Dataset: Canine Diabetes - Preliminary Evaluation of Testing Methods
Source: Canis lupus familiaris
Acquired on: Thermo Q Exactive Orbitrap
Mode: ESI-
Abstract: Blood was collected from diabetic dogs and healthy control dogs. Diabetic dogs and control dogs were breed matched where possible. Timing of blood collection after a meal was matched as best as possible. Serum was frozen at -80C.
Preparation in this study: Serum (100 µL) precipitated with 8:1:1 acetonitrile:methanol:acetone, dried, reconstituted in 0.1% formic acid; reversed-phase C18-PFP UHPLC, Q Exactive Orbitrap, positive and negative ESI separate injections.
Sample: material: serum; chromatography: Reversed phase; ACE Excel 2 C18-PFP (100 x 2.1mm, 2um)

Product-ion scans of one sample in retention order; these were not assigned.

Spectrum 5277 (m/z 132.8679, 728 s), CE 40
65.0137 = 17 / 91.0300 = 10 / 132.8680 = 1000

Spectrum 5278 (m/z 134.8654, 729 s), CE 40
50.9000 = 8 / 64.0185 = 10 / 91.0099 = 7 / 92.0803 = 15 / 107.0249 = 8 / 134.8656 = 1000

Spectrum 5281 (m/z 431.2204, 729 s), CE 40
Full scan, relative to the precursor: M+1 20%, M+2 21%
61.9879 = 756 / 216.5444 = 779 / 223.4708 = 687 / 277.6409 = 680 / 357.9002 = 1000

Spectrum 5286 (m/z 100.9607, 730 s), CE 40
59.0132 = 17 / 71.0626 = 7 / 73.0289 = 29 / 85.1054 = 9 / 100.9608 = 1000

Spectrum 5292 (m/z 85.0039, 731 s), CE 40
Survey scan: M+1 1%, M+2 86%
54.5686 = 16 / 57.9927 = 64 / 64.7010 = 19 / 74.8240 = 18 / 85.0039 = 1000

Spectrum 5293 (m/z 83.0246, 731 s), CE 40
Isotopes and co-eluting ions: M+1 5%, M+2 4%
66.9585 = 8 / 83.0246 = 1000

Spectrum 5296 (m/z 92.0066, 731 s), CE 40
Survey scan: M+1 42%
65.0139 = 1000

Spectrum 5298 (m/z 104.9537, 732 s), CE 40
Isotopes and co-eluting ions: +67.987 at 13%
58.3417 = 936 / 58.5632 = 896 / 79.2740 = 825 / 97.0273 = 1000 / 99.0991 = 835

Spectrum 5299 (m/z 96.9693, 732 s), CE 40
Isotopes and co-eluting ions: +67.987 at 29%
78.9585 = 1000 / 96.9691 = 183

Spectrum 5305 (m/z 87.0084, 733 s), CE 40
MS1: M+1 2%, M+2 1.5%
68.5953 = 75 / 87.0083 = 1000

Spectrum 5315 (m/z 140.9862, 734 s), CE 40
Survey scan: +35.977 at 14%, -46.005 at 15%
82.9536 = 709 / 97.0602 = 659 / 99.0566 = 608 / 105.9528 = 432 / 110.8952 = 584 / 112.8924 = 1000

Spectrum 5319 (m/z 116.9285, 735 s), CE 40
99.9258 = 363 / 100.9258 = 14 / 116.9286 = 1000

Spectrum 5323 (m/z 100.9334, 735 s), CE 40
55.0181 = 43 / 59.0131 = 67 / 73.0290 = 149 / 100.9334 = 1000

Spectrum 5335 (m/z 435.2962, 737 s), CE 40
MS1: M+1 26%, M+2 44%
51.0024 = 783 / 54.5770 = 790 / 61.3028 = 992 / 67.2143 = 907 / 69.2199 = 911 / 181.0266 = 986 / 199.4527 = 1000 / 257.7169 = 909

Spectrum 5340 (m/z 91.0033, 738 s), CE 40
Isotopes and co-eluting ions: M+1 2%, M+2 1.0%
57.9438 = 929 / 78.6080 = 848 / 87.6244 = 1000

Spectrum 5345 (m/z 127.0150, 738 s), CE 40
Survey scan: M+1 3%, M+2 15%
52.3974 = 708 / 66.2754 = 738 / 66.8081 = 701 / 82.9458 = 1000 / 104.8089 = 703

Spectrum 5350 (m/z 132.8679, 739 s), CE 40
125.9418 = 12 / 132.8680 = 1000

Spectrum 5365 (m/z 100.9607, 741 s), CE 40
55.0180 = 7 / 59.0131 = 17 / 73.0290 = 15 / 100.9608 = 1000

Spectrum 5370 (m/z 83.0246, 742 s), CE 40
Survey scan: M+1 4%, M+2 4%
68.0011 = 12 / 69.9693 = 8 / 83.0246 = 1000

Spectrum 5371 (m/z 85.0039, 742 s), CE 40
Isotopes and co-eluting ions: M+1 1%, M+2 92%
57.9928 = 42 / 73.0482 = 16 / 85.0038 = 1000

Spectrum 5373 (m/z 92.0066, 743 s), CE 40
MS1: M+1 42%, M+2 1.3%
65.0139 = 1000

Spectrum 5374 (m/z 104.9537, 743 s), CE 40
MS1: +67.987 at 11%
65.8018 = 820 / 66.7496 = 926 / 78.3139 = 994 / 85.1947 = 1000 / 87.9282 = 862

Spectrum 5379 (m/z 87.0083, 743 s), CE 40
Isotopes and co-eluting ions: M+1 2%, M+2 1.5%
54.4010 = 66 / 77.7004 = 75 / 82.8891 = 79 / 87.0083 = 1000

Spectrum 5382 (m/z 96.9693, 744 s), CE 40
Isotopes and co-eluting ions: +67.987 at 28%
78.9585 = 1000 / 96.9692 = 147

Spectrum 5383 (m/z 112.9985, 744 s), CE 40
68.9952 = 1000

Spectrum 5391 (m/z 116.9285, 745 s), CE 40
99.9257 = 351 / 100.9258 = 12 / 116.9286 = 1000

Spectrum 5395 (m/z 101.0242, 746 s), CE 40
50.9567 = 492 / 59.0132 = 1000 / 73.0289 = 965 / 83.9304 = 491 / 101.0244 = 850

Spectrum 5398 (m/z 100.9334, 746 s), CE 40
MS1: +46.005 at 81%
57.0335 = 11 / 59.0132 = 25 / 64.0373 = 10 / 73.0289 = 50 / 94.1038 = 11 / 100.9334 = 1000

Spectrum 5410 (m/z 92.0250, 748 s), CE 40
65.0139 = 1000 / 92.0249 = 766

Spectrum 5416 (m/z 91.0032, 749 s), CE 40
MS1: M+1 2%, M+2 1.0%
59.1609 = 730 / 65.0139 = 1000 / 76.4521 = 657 / 77.6744 = 653

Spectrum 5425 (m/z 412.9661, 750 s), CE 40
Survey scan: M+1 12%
106.9299 = 199 / 135.1454 = 212 / 137.8479 = 199 / 168.9893 = 1000 / 178.9873 = 200

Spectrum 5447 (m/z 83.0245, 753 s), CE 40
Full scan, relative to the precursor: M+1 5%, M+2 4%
53.9453 = 12 / 58.9595 = 12 / 66.9585 = 29 / 68.0013 = 14 / 83.0246 = 1000

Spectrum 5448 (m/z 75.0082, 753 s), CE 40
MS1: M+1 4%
51.9027 = 30 / 58.6945 = 33 / 64.1889 = 31 / 72.9926 = 69 / 75.0082 = 1000

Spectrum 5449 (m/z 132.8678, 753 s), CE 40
51.2911 = 12 / 52.4597 = 11 / 54.5941 = 12 / 56.5344 = 11 / 96.9695 = 15 / 132.8680 = 1000

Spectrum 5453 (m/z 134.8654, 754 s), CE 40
99.9259 = 104 / 134.8657 = 1000

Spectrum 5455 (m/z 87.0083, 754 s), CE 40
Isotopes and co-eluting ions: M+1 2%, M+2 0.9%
50.0453 = 72 / 57.9542 = 82 / 59.0131 = 104 / 87.0083 = 1000

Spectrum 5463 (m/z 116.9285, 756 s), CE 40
99.9257 = 391 / 100.9257 = 12 / 116.9286 = 1000

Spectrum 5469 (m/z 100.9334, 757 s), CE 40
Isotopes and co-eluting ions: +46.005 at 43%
59.0131 = 14 / 73.0289 = 42 / 83.9303 = 8 / 100.9334 = 1000

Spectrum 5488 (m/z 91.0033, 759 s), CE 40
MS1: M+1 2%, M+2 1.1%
56.8884 = 718 / 65.0140 = 1000 / 84.5963 = 684 / 88.9895 = 550 / 89.3354 = 562

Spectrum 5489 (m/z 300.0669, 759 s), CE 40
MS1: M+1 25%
55.9146 = 109 / 77.9514 = 105 / 99.9257 = 975 / 116.9286 = 191 / 167.7986 = 106 / 169.1678 = 111 / 171.1393 = 1000

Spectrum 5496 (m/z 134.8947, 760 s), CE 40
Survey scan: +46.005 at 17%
99.9256 = 80 / 134.8947 = 1000

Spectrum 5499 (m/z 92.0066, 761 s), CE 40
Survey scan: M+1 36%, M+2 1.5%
65.0139 = 1000

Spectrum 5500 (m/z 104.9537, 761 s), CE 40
53.9447 = 694 / 55.0839 = 795 / 91.0115 = 640 / 91.9207 = 897 / 92.0804 = 1000

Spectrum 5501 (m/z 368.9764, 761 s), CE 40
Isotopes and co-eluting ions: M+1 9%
110.1233 = 210 / 118.8444 = 195 / 118.9924 = 221 / 164.9279 = 256 / 168.9892 = 1000 / 368.9799 = 421

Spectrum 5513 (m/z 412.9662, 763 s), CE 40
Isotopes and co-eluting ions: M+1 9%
55.9095 = 67 / 118.9929 = 95 / 149.1711 = 71 / 168.9893 = 1000 / 218.9866 = 166 / 344.3728 = 81 / 368.9777 = 492

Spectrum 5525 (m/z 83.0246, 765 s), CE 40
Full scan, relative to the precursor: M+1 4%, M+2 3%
66.9586 = 17 / 68.0013 = 11 / 83.0247 = 1000

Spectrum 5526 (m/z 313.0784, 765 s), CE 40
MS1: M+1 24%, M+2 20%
74.9901 = 530 / 91.0217 = 1000 / 93.0010 = 552 / 285.7472 = 61

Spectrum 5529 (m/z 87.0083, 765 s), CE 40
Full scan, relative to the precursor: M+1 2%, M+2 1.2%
66.4472 = 73 / 67.5617 = 65 / 76.5396 = 66 / 80.6800 = 59 / 87.0084 = 1000

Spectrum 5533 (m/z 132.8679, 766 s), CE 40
90.0972 = 14 / 96.9696 = 19 / 102.0408 = 14 / 102.0930 = 14 / 124.1171 = 14 / 132.8679 = 1000

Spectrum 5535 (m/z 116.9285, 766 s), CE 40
99.9258 = 372 / 100.9261 = 12 / 116.9286 = 1000

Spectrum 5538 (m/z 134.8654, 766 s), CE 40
99.9258 = 158 / 134.8657 = 1000

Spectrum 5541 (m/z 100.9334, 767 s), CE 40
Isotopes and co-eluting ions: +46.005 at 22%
55.0180 = 6 / 59.0131 = 9 / 73.0289 = 20 / 83.9304 = 7 / 92.0807 = 13 / 100.9334 = 1000

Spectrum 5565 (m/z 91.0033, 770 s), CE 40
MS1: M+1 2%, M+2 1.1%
61.7643 = 771 / 65.0137 = 1000 / 77.1837 = 898

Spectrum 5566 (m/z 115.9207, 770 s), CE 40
89.0140 = 51 / 97.9311 = 86 / 99.9258 = 1000 / 115.9207 = 145

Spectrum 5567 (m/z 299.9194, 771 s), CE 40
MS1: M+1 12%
104.0799 = 662 / 171.1389 = 781 / 197.0795 = 646 / 257.2736 = 715 / 281.2101 = 1000

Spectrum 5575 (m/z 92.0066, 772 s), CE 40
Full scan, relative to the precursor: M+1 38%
65.0140 = 1000

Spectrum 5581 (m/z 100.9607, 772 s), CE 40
73.0289 = 33 / 83.9304 = 36 / 100.9608 = 1000

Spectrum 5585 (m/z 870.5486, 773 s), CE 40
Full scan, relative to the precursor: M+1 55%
83.9021 = 239 / 110.9494 = 244 / 112.9852 = 1000 / 147.1935 = 226 / 163.1597 = 202 / 178.1115 = 225 / 602.6115 = 227 / 635.4617 = 302 / 691.3519 = 224 / 813.1556 = 288

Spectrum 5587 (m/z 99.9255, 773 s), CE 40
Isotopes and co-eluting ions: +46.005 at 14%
84.0811 = 8 / 97.9311 = 34 / 99.9258 = 1000

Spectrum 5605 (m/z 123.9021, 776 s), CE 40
59.3856 = 510 / 86.3201 = 506 / 86.5190 = 630 / 109.6746 = 589 / 122.0490 = 541 / 123.9018 = 1000

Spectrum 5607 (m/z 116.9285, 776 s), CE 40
99.9258 = 341 / 116.9286 = 1000

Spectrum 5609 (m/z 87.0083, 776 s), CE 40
60.7445 = 68 / 65.7114 = 67 / 80.9299 = 71 / 83.3956 = 75 / 83.4906 = 76 / 87.0084 = 1000

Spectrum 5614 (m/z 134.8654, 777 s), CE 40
65.0142 = 14 / 70.0752 = 11 / 99.9257 = 156 / 134.8657 = 1000

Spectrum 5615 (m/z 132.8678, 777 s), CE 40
51.9416 = 11 / 69.9644 = 10 / 88.9354 = 10 / 129.9922 = 12 / 132.8680 = 1000

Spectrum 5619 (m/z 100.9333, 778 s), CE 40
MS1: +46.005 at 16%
59.0131 = 7 / 73.0289 = 16 / 100.9334 = 1000

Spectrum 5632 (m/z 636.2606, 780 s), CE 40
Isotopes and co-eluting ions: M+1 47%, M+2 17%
99.9258 = 68 / 116.9286 = 1000

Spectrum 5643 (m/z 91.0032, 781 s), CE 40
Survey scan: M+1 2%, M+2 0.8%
50.8078 = 1000 / 53.6150 = 970

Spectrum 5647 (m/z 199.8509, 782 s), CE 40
52.8083 = 195 / 61.8376 = 198 / 99.9253 = 440 / 199.8509 = 1000

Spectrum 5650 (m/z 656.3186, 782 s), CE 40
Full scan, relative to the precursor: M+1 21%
93.8032 = 204 / 98.4378 = 229 / 112.9859 = 1000 / 263.4721 = 283 / 279.8799 = 230 / 381.1671 = 288

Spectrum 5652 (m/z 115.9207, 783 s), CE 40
89.0140 = 37 / 97.9310 = 101 / 99.9258 = 1000 / 115.9206 = 94

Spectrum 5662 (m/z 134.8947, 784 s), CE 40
92.0873 = 6 / 99.9258 = 79 / 130.9135 = 5 / 134.8947 = 1000

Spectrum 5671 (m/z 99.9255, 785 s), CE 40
76.9817 = 8 / 97.9312 = 62 / 99.9258 = 1000

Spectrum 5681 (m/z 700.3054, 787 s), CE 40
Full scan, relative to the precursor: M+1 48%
52.4817 = 63 / 67.3225 = 69 / 112.9857 = 1000 / 125.3139 = 68 / 190.8909 = 75 / 206.4916 = 73 / 219.1511 = 71 / 223.4456 = 83 / 251.6609 = 67 / 342.5133 = 71

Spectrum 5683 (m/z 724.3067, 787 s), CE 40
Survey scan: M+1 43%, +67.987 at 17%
110.8856 = 159 / 112.9855 = 1000 / 138.9195 = 161 / 223.9758 = 163 / 393.6813 = 145 / 670.0087 = 187

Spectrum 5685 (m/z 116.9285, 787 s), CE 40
99.9258 = 344 / 100.9254 = 11 / 116.9286 = 1000

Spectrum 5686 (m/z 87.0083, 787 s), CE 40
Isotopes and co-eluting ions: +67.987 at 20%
59.1346 = 69 / 82.9877 = 72 / 87.0084 = 1000

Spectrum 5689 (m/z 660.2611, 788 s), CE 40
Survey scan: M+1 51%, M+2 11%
99.9257 = 68 / 116.9286 = 1000

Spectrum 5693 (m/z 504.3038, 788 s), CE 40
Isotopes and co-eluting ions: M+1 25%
78.9586 = 324 / 92.0808 = 37 / 224.0691 = 59 / 244.9156 = 30 / 279.2328 = 1000

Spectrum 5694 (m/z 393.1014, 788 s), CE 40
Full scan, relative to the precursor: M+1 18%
56.9813 = 203 / 99.9254 = 776 / 100.9339 = 394 / 115.9207 = 1000 / 116.9286 = 877 / 191.0773 = 189 / 224.9147 = 221 / 343.2122 = 208 / 393.1002 = 618

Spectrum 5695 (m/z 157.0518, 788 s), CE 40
52.6443 = 109 / 53.2910 = 116 / 65.0844 = 111 / 66.4688 = 135 / 69.3609 = 133 / 85.6491 = 134 / 89.0242 = 1000 / 130.0411 = 160 / 140.7006 = 125 / 142.4872 = 115

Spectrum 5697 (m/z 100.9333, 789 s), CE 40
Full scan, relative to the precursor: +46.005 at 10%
73.0289 = 5 / 83.9303 = 14 / 100.9334 = 1000

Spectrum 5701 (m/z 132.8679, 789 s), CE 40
91.0301 = 10 / 106.0404 = 9 / 132.8680 = 1000

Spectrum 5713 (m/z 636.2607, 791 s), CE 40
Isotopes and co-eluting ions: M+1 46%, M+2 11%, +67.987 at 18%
99.9257 = 44 / 116.9286 = 1000

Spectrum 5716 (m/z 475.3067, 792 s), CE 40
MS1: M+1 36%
92.0815 = 1000 / 107.1705 = 831 / 112.5936 = 792 / 122.5570 = 750 / 144.7767 = 826 / 189.5511 = 808 / 223.8965 = 818

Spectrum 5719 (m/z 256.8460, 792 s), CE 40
63.8574 = 37 / 96.8781 = 35 / 97.3274 = 55 / 99.9258 = 70 / 116.9285 = 1000 / 140.6420 = 38 / 142.5623 = 42 / 168.4342 = 44 / 169.3356 = 43 / 182.3147 = 39

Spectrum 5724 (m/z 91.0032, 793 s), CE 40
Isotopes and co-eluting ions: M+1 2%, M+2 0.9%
83.1054 = 1000

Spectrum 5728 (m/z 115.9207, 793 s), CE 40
97.9310 = 86 / 99.9257 = 1000 / 115.9206 = 64

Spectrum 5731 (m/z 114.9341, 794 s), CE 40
68.9950 = 23 / 97.9311 = 360 / 114.9339 = 1000

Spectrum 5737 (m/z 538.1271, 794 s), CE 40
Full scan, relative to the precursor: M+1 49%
99.9258 = 1000 / 118.9241 = 176 / 253.2181 = 176

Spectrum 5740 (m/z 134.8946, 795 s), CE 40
99.9258 = 79 / 134.8947 = 1000

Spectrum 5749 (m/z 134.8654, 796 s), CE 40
99.9257 = 195 / 134.8657 = 1000

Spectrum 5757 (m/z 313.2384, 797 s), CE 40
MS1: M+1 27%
91.0217 = 630 / 92.0868 = 621 / 93.0007 = 459 / 100.9334 = 401 / 136.1479 = 534 / 171.1029 = 796 / 176.2133 = 415 / 295.2273 = 1000 / 313.2407 = 841

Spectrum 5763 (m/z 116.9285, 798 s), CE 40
99.9258 = 364 / 116.9285 = 1000

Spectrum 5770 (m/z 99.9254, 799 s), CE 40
97.9308 = 40 / 99.9258 = 1000

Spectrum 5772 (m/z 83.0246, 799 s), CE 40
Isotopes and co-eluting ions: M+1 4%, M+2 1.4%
55.2941 = 12 / 66.9587 = 15 / 83.0246 = 1000

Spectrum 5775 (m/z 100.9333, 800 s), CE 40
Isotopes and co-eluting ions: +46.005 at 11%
59.0130 = 6 / 73.0289 = 9 / 83.9304 = 10 / 100.9334 = 1000

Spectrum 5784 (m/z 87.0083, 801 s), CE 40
77.4399 = 88 / 87.0084 = 1000

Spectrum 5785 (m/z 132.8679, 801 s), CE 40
83.0882 = 7 / 132.8679 = 1000

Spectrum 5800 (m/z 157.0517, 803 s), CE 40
50.3312 = 223 / 60.2488 = 229 / 72.2374 = 209 / 78.7357 = 216 / 89.0242 = 1000 / 123.3465 = 239 / 145.7650 = 256

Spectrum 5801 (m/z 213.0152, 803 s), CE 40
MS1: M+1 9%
115.9205 = 153 / 118.9244 = 1000 / 177.9032 = 339 / 180.1717 = 74 / 197.9920 = 397 / 213.0154 = 85
